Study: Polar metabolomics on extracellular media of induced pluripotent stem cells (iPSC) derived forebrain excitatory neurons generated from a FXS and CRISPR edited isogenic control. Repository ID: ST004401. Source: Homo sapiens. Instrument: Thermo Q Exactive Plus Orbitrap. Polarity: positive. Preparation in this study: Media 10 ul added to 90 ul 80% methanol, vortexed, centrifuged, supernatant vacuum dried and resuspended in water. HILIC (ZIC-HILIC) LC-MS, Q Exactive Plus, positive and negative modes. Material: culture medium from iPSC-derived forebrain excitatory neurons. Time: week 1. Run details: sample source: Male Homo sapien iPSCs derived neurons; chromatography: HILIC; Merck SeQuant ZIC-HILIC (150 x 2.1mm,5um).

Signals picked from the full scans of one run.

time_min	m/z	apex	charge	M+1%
7.38	174.149	4.1e4	-	-
7.38	184.181	3.8e4	-	-
7.38	104.037	3.6e4	-	-
7.41	149.023	3.7e5	-	-
7.41	225.131	3.6e5	-	-
7.41	150.058	3.6e5	-	-
7.41	172.097	3.3e5	-	-
7.41	327.158	2.8e5	-	-
7.41	123.044	2.5e5	-	-
7.41	277.062	2.4e5	-	-
7.41	149.073	2.2e5	-	-
7.41	157.133	2.0e5	-	-
7.41	170.081	2.0e5	-	-
7.41	143.118	2.0e5	-	-
7.41	118.091	1.9e5	1	14
7.41	118.090	1.8e5	1	16
7.41	158.986	1.7e5	-	-
7.41	237.196	1.6e5	-	-
7.41	71.062	1.5e5	-	-
7.41	148.097	1.5e5	-	-
7.41	146.117	1.4e5	-	-
7.41	87.092	1.4e5	-	-
7.41	157.988	1.1e5	-	-
7.41	186.124	1.1e5	-	-
7.41	185.128	1.1e5	-	-
7.41	162.094	9.4e4	-	-
7.41	129.139	9.1e4	-	-
7.41	114.128	8.7e4	-	-
7.41	118.099	7.9e4	-	-
7.41	168.149	7.9e4	-	-
7.41	183.160	7.7e4	-	-
7.41	279.093	7.2e4	-	-
7.41	112.051	7.1e4	-	-
7.41	126.103	6.7e4	-	-
7.41	82.066	5.8e4	-	-
7.41	157.170	5.7e4	-	-
7.41	149.060	5.5e4	-	-
7.41	177.139	5.4e4	-	-
7.41	75.094	5.3e4	-	-
7.41	196.133	5.3e4	-	-
